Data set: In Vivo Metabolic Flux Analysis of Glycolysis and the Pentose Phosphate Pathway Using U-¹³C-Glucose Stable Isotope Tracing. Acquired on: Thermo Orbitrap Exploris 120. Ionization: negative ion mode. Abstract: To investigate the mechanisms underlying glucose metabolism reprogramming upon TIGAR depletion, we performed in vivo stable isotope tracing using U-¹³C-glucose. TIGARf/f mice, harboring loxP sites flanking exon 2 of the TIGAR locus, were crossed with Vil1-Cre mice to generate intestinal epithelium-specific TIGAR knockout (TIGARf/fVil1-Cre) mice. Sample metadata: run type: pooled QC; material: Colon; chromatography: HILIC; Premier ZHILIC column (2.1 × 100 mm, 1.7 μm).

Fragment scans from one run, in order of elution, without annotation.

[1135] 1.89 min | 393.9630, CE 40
peak 202.079 / 1.00
peak 203.087 / 1.00
peak 201.071 / 0.34
peak 217.003 / 0.22
peak 59.014 / 0.19
peak 174.993 / 0.06
peak 202.103 / 0.04
peak 201.025 / 0.03

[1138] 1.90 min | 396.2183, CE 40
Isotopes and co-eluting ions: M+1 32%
peak 202.079 / 1.00
peak 203.087 / 0.90
peak 396.218 / 0.79
peak 201.072 / 0.38
peak 351.198 / 0.07
peak 380.189 / 0.06
peak 202.103 / 0.05
peak 366.220 / 0.04
peak 349.219 / 0.03
peak 195.825 / 0.03
peak 193.901 / 0.03
peak 195.799 / 0.03
peak 202.054 / 0.02

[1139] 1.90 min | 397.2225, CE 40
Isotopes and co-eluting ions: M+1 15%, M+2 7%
peak 202.079 / 1.00
peak 203.087 / 0.93
peak 201.072 / 0.34
peak 397.223 / 0.33
peak 96.961 / 0.08
peak 59.014 / 0.03

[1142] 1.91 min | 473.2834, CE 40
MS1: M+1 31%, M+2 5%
peak 202.079 / 1.00
peak 203.087 / 0.87
peak 201.072 / 0.27
peak 473.284 / 0.26
peak 205.160 / 0.04
peak 202.054 / 0.03
peak 80.041 / 0.03
peak 102.896 / 0.03

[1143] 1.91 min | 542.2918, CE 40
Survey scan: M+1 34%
peak 202.079 / 1.00
peak 203.087 / 0.89
peak 201.072 / 0.29
peak 542.294 / 0.12
peak 202.103 / 0.03
peak 203.053 / 0.03
peak 96.945 / 0.03
peak 514.307 / 0.03
peak 62.995 / 0.03

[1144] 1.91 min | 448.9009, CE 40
peak 203.087 / 1.00
peak 202.079 / 0.91
peak 201.072 / 0.33
peak 203.111 / 0.05
peak 78.959 / 0.04
peak 317.729 / 0.03
peak 406.888 / 0.03
peak 346.131 / 0.03
peak 167.896 / 0.02

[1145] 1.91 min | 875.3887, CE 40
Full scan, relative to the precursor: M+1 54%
peak 202.079 / 1.00
peak 203.087 / 0.89
peak 201.072 / 0.21
peak 421.669 / 0.03
peak 378.036 / 0.03
peak 161.165 / 0.03
peak 267.190 / 0.03
peak 50.041 / 0.03

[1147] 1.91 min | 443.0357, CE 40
peak 202.079 / 1.00
peak 203.087 / 0.85
peak 135.031 / 0.68
peak 267.073 / 0.40
peak 201.071 / 0.30
peak 383.017 / 0.14
peak 187.920 / 0.03
peak 61.025 / 0.03
peak 264.980 / 0.03

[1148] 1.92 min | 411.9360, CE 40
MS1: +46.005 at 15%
peak 202.079 / 1.00
peak 203.087 / 0.95
peak 201.071 / 0.34
peak 59.014 / 0.21
peak 235.974 / 0.09
peak 135.032 / 0.04

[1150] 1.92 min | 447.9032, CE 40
peak 202.079 / 1.00
peak 203.087 / 0.92
peak 201.072 / 0.30
peak 135.031 / 0.03
peak 202.057 / 0.03
peak 61.989 / 0.03
peak 73.098 / 0.03
peak 200.214 / 0.03

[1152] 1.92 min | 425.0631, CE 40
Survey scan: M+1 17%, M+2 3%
peak 202.079 / 1.00
peak 203.087 / 0.98
peak 135.031 / 0.55
peak 232.999 / 0.39
peak 201.071 / 0.29
peak 267.073 / 0.18
peak 190.989 / 0.10
peak 365.043 / 0.09
peak 161.976 / 0.04
peak 96.960 / 0.04
peak 254.055 / 0.03

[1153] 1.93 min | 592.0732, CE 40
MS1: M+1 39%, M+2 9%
peak 202.079 / 1.00
peak 203.087 / 0.89
peak 592.073 / 0.71
peak 135.031 / 0.65
peak 209.959 / 0.64
peak 201.072 / 0.42
peak 193.965 / 0.31
peak 460.029 / 0.29
peak 327.988 / 0.28
peak 323.992 / 0.14
peak 342.000 / 0.06
peak 220.962 / 0.06
peak 235.975 / 0.06
peak 207.980 / 0.05
peak 92.026 / 0.04
peak 263.970 / 0.04
peak 267.073 / 0.04
peak 291.969 / 0.04

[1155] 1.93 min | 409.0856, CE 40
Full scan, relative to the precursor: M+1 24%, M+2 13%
peak 202.079 / 1.00
peak 203.087 / 0.99
peak 135.031 / 0.57
peak 201.072 / 0.34
peak 267.073 / 0.24
peak 349.063 / 0.23
peak 217.023 / 0.12
peak 141.084 / 0.03
peak 255.236 / 0.03
peak 157.986 / 0.03
peak 164.968 / 0.03
peak 231.207 / 0.03

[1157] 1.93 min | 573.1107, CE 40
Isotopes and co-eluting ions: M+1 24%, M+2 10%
peak 135.032 / 1.00
peak 267.074 / 0.96
peak 202.079 / 0.38
peak 203.087 / 0.35
peak 201.072 / 0.16
peak 573.114 / 0.04

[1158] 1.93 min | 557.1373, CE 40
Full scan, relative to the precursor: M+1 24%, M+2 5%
peak 135.031 / 1.00
peak 267.073 / 0.78
peak 202.079 / 0.34
peak 203.087 / 0.31
peak 557.136 / 0.20
peak 201.072 / 0.11
peak 425.091 / 0.04
peak 293.041 / 0.03

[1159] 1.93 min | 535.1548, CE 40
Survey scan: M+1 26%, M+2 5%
peak 135.031 / 1.00
peak 267.074 / 0.89
peak 202.079 / 0.76
peak 203.087 / 0.66
peak 201.072 / 0.24
peak 267.110 / 0.04
peak 92.026 / 0.04
peak 91.019 / 0.02
peak 292.270 / 0.02
peak 126.032 / 0.02

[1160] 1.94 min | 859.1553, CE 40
peak 203.087 / 1.00
peak 202.079 / 0.93
peak 592.074 / 0.66
peak 135.031 / 0.49
peak 201.071 / 0.27
peak 209.959 / 0.24
peak 267.072 / 0.18
peak 327.989 / 0.18
peak 193.966 / 0.12
peak 591.076 / 0.10
peak 460.033 / 0.08
peak 323.994 / 0.07
peak 220.963 / 0.06
peak 221.961 / 0.05
peak 342.003 / 0.04
peak 202.054 / 0.04
peak 208.962 / 0.04
peak 295.998 / 0.04

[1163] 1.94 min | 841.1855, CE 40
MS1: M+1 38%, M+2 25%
peak 202.079 / 1.00
peak 203.087 / 0.91
peak 309.017 / 0.51
peak 201.071 / 0.30
peak 135.031 / 0.27
peak 267.074 / 0.15
peak 573.103 / 0.13
peak 441.058 / 0.06
peak 215.984 / 0.04
peak 841.181 / 0.04
peak 202.054 / 0.04
peak 202.103 / 0.03
peak 132.172 / 0.03
peak 467.309 / 0.03
peak 94.043 / 0.03
peak 153.005 / 0.02

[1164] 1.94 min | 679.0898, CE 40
peak 202.079 / 1.00
peak 203.087 / 0.94
peak 201.071 / 0.36
peak 135.032 / 0.17
peak 411.006 / 0.15
peak 591.071 / 0.13
peak 220.961 / 0.08
peak 324.000 / 0.06
peak 208.961 / 0.05
peak 192.967 / 0.05
peak 339.025 / 0.05
peak 87.009 / 0.04
peak 209.969 / 0.04
peak 267.074 / 0.04
peak 203.052 / 0.04
peak 202.054 / 0.03
peak 219.964 / 0.03
peak 141.093 / 0.03

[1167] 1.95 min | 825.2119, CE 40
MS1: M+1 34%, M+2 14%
peak 202.079 / 1.00
peak 203.087 / 0.98
peak 557.127 / 0.48
peak 201.071 / 0.38
peak 135.031 / 0.32
peak 293.040 / 0.26
peak 267.074 / 0.18
peak 175.011 / 0.13
peak 425.084 / 0.06
peak 74.885 / 0.03
peak 648.989 / 0.03
peak 202.054 / 0.03
peak 188.913 / 0.03
peak 549.076 / 0.03
peak 631.085 / 0.03
peak 87.044 / 0.03

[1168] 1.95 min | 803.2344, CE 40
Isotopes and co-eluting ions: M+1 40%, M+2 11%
peak 202.079 / 1.00
peak 203.087 / 0.89
peak 267.074 / 0.37
peak 201.072 / 0.32
peak 135.031 / 0.26
peak 203.050 / 0.03
peak 292.126 / 0.03
peak 500.476 / 0.03
peak 165.872 / 0.03

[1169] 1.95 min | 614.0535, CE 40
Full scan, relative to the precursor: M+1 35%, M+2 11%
peak 202.079 / 1.00
peak 203.087 / 0.90
peak 201.072 / 0.33
peak 349.970 / 0.22
peak 614.052 / 0.11
peak 482.013 / 0.09
peak 209.960 / 0.09
peak 193.965 / 0.08
peak 135.031 / 0.07
peak 202.103 / 0.03
peak 303.825 / 0.03
peak 103.926 / 0.03
peak 518.136 / 0.02

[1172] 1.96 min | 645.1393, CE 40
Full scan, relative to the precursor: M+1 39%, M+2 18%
peak 202.079 / 1.00
peak 203.087 / 0.97
peak 201.071 / 0.31
peak 377.060 / 0.25
peak 135.031 / 0.16
peak 175.012 / 0.16
peak 245.017 / 0.13
peak 557.123 / 0.06
peak 129.004 / 0.04
peak 377.005 / 0.04
peak 293.043 / 0.03
peak 157.001 / 0.03
peak 307.056 / 0.03
peak 130.856 / 0.02

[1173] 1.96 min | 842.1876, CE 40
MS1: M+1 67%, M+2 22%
peak 202.079 / 1.00
peak 203.087 / 0.90
peak 201.071 / 0.31
peak 135.031 / 0.22
peak 309.017 / 0.16
peak 267.073 / 0.13
peak 310.020 / 0.09
peak 574.110 / 0.06
peak 268.075 / 0.04
peak 835.268 / 0.03
peak 68.039 / 0.03
peak 202.028 / 0.03
peak 123.966 / 0.03
peak 362.057 / 0.03
peak 226.086 / 0.03
peak 78.951 / 0.03
peak 50.929 / 0.02
peak 202.059 / 0.02

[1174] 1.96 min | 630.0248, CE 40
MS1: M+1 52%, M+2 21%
peak 202.079 / 1.00
peak 203.087 / 0.97
peak 201.071 / 0.32
peak 365.943 / 0.18
peak 630.032 / 0.10
peak 361.968 / 0.10
peak 497.987 / 0.10
peak 135.032 / 0.09
peak 209.961 / 0.07
peak 193.965 / 0.06
peak 225.925 / 0.03
peak 210.006 / 0.03
peak 354.153 / 0.03
peak 201.959 / 0.03

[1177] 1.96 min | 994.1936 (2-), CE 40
peak 202.079 / 1.00
peak 203.087 / 0.89
peak 201.071 / 0.32
peak 267.074 / 0.24
peak 135.031 / 0.18
peak 268.075 / 0.04
peak 57.992 / 0.03
peak 99.593 / 0.03
peak 1583.609 / 0.03
peak 314.266 / 0.03
peak 324.211 / 0.03
peak 87.296 / 0.03
peak 244.070 / 0.03
peak 308.396 / 0.03
peak 65.683 / 0.03
peak 57.383 / 0.02
peak 321.247 / 0.02
peak 79.688 / 0.02

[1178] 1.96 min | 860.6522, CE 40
peak 592.073 / 1.00
peak 203.087 / 0.96
peak 202.079 / 0.96
peak 135.031 / 0.82
peak 593.070 / 0.49
peak 209.959 / 0.45
peak 201.071 / 0.37
peak 267.073 / 0.31
peak 327.987 / 0.26
peak 193.964 / 0.21
peak 323.992 / 0.15
peak 591.072 / 0.13
peak 460.032 / 0.11
peak 220.962 / 0.11
peak 222.958 / 0.10
peak 328.987 / 0.07
peak 342.002 / 0.06
peak 210.959 / 0.06

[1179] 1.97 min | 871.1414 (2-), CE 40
peak 202.079 / 1.00
peak 203.087 / 0.89
peak 201.072 / 0.26
peak 267.074 / 0.25
peak 135.032 / 0.24
peak 557.140 / 0.04
peak 202.103 / 0.03
peak 304.054 / 0.03
peak 1316.493 / 0.03
peak 551.498 / 0.03
peak 1030.331 / 0.03
peak 1159.351 / 0.03
peak 606.776 / 0.03
peak 268.073 / 0.03
peak 1072.303 / 0.03
peak 371.107 / 0.03
peak 57.712 / 0.03
peak 653.991 / 0.03

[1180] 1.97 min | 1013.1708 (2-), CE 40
peak 202.079 / 1.00
peak 203.087 / 0.96
peak 201.072 / 0.35
peak 267.073 / 0.21
peak 135.031 / 0.16
peak 1313.986 / 0.03
peak 352.816 / 0.03
peak 69.971 / 0.03
peak 323.892 / 0.03
peak 1669.257 / 0.03
peak 114.041 / 0.03
peak 178.125 / 0.03
peak 903.012 / 0.03
peak 229.853 / 0.03
peak 350.326 / 0.03
peak 53.976 / 0.03
peak 94.051 / 0.03
peak 59.175 / 0.03

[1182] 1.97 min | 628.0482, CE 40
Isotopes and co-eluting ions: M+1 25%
peak 202.079 / 1.00
peak 203.087 / 0.95
peak 201.072 / 0.37
peak 359.965 / 0.20
peak 223.930 / 0.09
peak 165.925 / 0.07
peak 227.927 / 0.07
peak 121.898 / 0.05
peak 135.031 / 0.05
peak 203.051 / 0.04
peak 82.901 / 0.03
peak 274.788 / 0.03
peak 461.737 / 0.03
peak 224.017 / 0.02

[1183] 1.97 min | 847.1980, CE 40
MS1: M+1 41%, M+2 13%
peak 202.079 / 1.00
peak 203.087 / 0.96
peak 135.031 / 0.34
peak 201.072 / 0.32
peak 267.073 / 0.25
peak 557.138 / 0.19
peak 579.116 / 0.05
peak 447.077 / 0.04
peak 340.764 / 0.03

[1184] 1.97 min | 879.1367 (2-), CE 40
peak 202.079 / 1.00
peak 203.087 / 0.93
peak 267.074 / 0.33
peak 201.071 / 0.33
peak 135.031 / 0.31
peak 573.110 / 0.05
peak 340.836 / 0.03
peak 1404.559 / 0.03
peak 1530.540 / 0.03
peak 79.129 / 0.03
peak 631.137 / 0.03
peak 329.640 / 0.03
peak 74.647 / 0.03
peak 92.973 / 0.03
peak 316.884 / 0.03
peak 267.825 / 0.03
peak 50.885 / 0.03
peak 119.557 / 0.02

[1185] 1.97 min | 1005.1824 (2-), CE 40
peak 202.079 / 1.00
peak 203.087 / 0.95
peak 201.071 / 0.35
peak 267.073 / 0.29
peak 135.031 / 0.18
peak 603.059 / 0.05
peak 606.819 / 0.04
peak 268.075 / 0.03
peak 331.199 / 0.03
peak 866.838 / 0.03
peak 181.079 / 0.03
peak 103.808 / 0.03
peak 162.931 / 0.03
peak 120.967 / 0.03
peak 216.883 / 0.03

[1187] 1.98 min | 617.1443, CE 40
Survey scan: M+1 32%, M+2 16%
peak 202.079 / 1.00
peak 203.087 / 0.93
peak 201.072 / 0.27
peak 135.031 / 0.18
peak 349.064 / 0.17
peak 557.122 / 0.10
peak 217.022 / 0.08
peak 175.011 / 0.08
peak 293.039 / 0.07
peak 326.792 / 0.03
peak 219.078 / 0.03

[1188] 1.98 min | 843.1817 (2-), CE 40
peak 202.079 / 1.00
peak 203.087 / 0.98
peak 201.072 / 0.34
peak 267.074 / 0.11
peak 135.032 / 0.09
peak 1158.929 / 0.04
peak 227.438 / 0.04
peak 99.728 / 0.04
peak 156.074 / 0.04
peak 536.286 / 0.03
peak 792.241 / 0.03
peak 202.054 / 0.03
peak 160.302 / 0.03
peak 63.593 / 0.03
peak 296.883 / 0.03
peak 201.025 / 0.03

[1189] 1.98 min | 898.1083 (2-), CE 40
peak 202.079 / 1.00
peak 203.087 / 0.90
peak 201.072 / 0.31
peak 630.025 / 0.15
peak 365.944 / 0.09
peak 135.031 / 0.09
peak 267.074 / 0.06
peak 203.052 / 0.04
peak 202.103 / 0.04
peak 1350.293 / 0.04
peak 497.988 / 0.03
peak 1060.258 / 0.03
peak 99.656 / 0.03
peak 340.621 / 0.03
peak 937.539 / 0.03
peak 542.265 / 0.03
peak 172.930 / 0.03
peak 278.354 / 0.03

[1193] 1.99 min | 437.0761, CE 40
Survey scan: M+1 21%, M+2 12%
peak 202.079 / 1.00
peak 203.087 / 0.98
peak 201.071 / 0.39
peak 135.031 / 0.15
peak 231.032 / 0.07
peak 377.059 / 0.07
peak 175.011 / 0.06
peak 169.000 / 0.05
peak 87.009 / 0.04
peak 201.027 / 0.03
peak 99.009 / 0.03
peak 245.018 / 0.03
peak 98.933 / 0.03

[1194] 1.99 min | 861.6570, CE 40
peak 202.079 / 1.00
peak 203.087 / 0.97
peak 201.072 / 0.33
peak 135.031 / 0.22
peak 593.075 / 0.21
peak 267.075 / 0.10
peak 594.074 / 0.04
peak 222.957 / 0.04
peak 210.958 / 0.04
peak 592.077 / 0.03
peak 732.914 / 0.03
peak 228.836 / 0.03
peak 142.101 / 0.03
peak 358.196 / 0.03
peak 66.993 / 0.03
peak 459.497 / 0.03

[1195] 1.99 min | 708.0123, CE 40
peak 202.079 / 1.00
peak 203.087 / 0.91
peak 201.072 / 0.33
peak 135.032 / 0.06
peak 647.994 / 0.04
peak 202.028 / 0.04
peak 209.963 / 0.03
peak 403.343 / 0.03

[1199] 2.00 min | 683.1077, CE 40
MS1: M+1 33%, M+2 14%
peak 202.079 / 1.00
peak 203.087 / 0.91
peak 201.071 / 0.34
peak 135.032 / 0.10
peak 267.075 / 0.08
peak 59.014 / 0.04
peak 499.537 / 0.03
peak 377.075 / 0.03
peak 177.214 / 0.03
peak 427.879 / 0.03

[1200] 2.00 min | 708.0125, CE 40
peak 202.079 / 1.00
peak 203.087 / 0.90
peak 201.072 / 0.33
peak 576.580 / 0.04
peak 649.981 / 0.04
peak 74.106 / 0.04
peak 466.781 / 0.03
peak 353.777 / 0.03
peak 177.200 / 0.03
peak 256.792 / 0.03

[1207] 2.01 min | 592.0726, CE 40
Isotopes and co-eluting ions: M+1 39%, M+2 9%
peak 202.079 / 1.00
peak 203.087 / 0.88
peak 201.072 / 0.30
peak 209.960 / 0.07
peak 592.073 / 0.06
peak 135.032 / 0.05
peak 202.054 / 0.04
peak 202.103 / 0.03
peak 203.052 / 0.03
peak 284.896 / 0.03
peak 392.150 / 0.03
peak 102.038 / 0.03

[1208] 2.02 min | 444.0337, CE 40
peak 202.079 / 1.00
peak 203.087 / 0.96
peak 135.031 / 0.48
peak 201.072 / 0.38
peak 267.073 / 0.28
peak 384.016 / 0.16
peak 268.076 / 0.05
peak 136.035 / 0.04
peak 202.057 / 0.03

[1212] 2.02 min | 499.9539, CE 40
peak 203.087 / 1.00
peak 202.079 / 0.92
peak 201.072 / 0.28
peak 118.041 / 0.03

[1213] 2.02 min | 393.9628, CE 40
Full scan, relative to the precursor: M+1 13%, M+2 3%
peak 202.079 / 1.00
peak 203.087 / 0.96
peak 217.003 / 0.50
peak 59.014 / 0.39
peak 201.072 / 0.36
peak 174.993 / 0.17
peak 62.994 / 0.04
peak 82.072 / 0.03
peak 318.162 / 0.03

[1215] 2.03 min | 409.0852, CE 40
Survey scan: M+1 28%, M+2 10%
peak 202.079 / 1.00
peak 203.087 / 0.87
peak 201.071 / 0.44
peak 135.031 / 0.18
peak 267.072 / 0.08
peak 349.064 / 0.06
peak 52.922 / 0.04
peak 145.945 / 0.03
peak 290.359 / 0.03

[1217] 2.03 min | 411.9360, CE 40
peak 202.079 / 1.00
peak 203.087 / 0.95
peak 201.072 / 0.36
peak 59.014 / 0.32
peak 235.975 / 0.14
peak 191.985 / 0.04
peak 190.971 / 0.03
peak 234.976 / 0.03
peak 222.767 / 0.03

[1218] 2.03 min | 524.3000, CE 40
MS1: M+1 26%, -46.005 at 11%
peak 202.079 / 1.00
peak 203.087 / 0.83
peak 201.072 / 0.31
peak 152.996 / 0.17
peak 78.959 / 0.08
peak 437.265 / 0.07
peak 203.054 / 0.03
peak 171.991 / 0.03
peak 148.067 / 0.03

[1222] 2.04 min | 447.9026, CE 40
peak 203.087 / 1.00
peak 202.079 / 0.90
peak 201.071 / 0.32
peak 345.872 / 0.06
peak 129.875 / 0.03
peak 117.037 / 0.03

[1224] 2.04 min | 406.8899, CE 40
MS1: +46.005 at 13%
peak 203.087 / 1.00
peak 202.079 / 0.99
peak 201.071 / 0.33
peak 80.965 / 0.08
peak 116.929 / 0.04
peak 334.115 / 0.04
peak 203.032 / 0.03
peak 151.050 / 0.03
peak 102.054 / 0.03

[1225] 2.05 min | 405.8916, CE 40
peak 202.079 / 1.00
peak 203.087 / 0.85
peak 80.965 / 0.39
peak 201.071 / 0.27
peak 87.009 / 0.05
peak 202.054 / 0.05
peak 163.957 / 0.03
peak 356.400 / 0.03
peak 131.135 / 0.03
peak 71.041 / 0.03
peak 207.987 / 0.03

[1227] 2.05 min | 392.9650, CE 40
peak 202.079 / 1.00
peak 203.087 / 0.93
peak 201.071 / 0.30
peak 59.014 / 0.23
peak 217.004 / 0.21
peak 174.993 / 0.06
peak 190.214 / 0.03
peak 342.852 / 0.03
peak 266.232 / 0.03

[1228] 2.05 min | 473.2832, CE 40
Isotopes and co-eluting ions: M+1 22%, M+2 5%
peak 202.079 / 1.00
peak 203.087 / 0.88
peak 201.072 / 0.27
peak 473.282 / 0.16

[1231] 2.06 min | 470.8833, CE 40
peak 202.079 / 1.00
peak 203.087 / 0.99
peak 201.072 / 0.22
peak 346.869 / 0.06
peak 70.888 / 0.03
peak 300.990 / 0.03
peak 251.882 / 0.03

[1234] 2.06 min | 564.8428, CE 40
peak 203.087 / 1.00
peak 202.079 / 0.93
peak 201.071 / 0.29
peak 522.832 / 0.04
peak 360.741 / 0.04
peak 298.840 / 0.03
peak 268.046 / 0.03
peak 202.057 / 0.02

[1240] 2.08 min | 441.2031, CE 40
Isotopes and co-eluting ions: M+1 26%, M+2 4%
peak 441.202 / 1.00
peak 202.079 / 0.99
peak 203.087 / 0.94
peak 201.072 / 0.32
peak 254.155 / 0.06
peak 294.150 / 0.06
peak 384.133 / 0.04
peak 202.103 / 0.04
peak 348.196 / 0.03
peak 202.054 / 0.03
peak 201.030 / 0.03
peak 309.217 / 0.02

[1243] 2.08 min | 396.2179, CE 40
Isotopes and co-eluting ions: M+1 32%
peak 202.079 / 1.00
peak 203.087 / 0.98
peak 396.218 / 0.55
peak 201.072 / 0.38
peak 351.197 / 0.04
peak 380.190 / 0.03
peak 82.037 / 0.02
peak 335.196 / 0.02
peak 65.937 / 0.02

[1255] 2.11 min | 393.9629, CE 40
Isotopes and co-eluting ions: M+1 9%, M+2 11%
peak 202.079 / 1.00
peak 203.087 / 0.94
peak 201.071 / 0.36
peak 217.003 / 0.25
peak 59.014 / 0.21
peak 174.992 / 0.07
peak 202.104 / 0.04
peak 202.054 / 0.03
peak 230.896 / 0.03
peak 219.082 / 0.02
peak 203.052 / 0.02

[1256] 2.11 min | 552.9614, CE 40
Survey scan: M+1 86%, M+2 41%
peak 202.079 / 1.00
peak 203.087 / 0.97
peak 201.071 / 0.35
peak 201.025 / 0.03
peak 103.004 / 0.02
peak 167.929 / 0.02
peak 466.805 / 0.02

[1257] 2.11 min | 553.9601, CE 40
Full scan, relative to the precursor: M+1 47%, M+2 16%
peak 203.087 / 1.00
peak 202.079 / 0.99
peak 201.071 / 0.31
peak 202.103 / 0.04
peak 433.916 / 0.03
peak 201.025 / 0.03
peak 255.233 / 0.02
peak 122.909 / 0.02
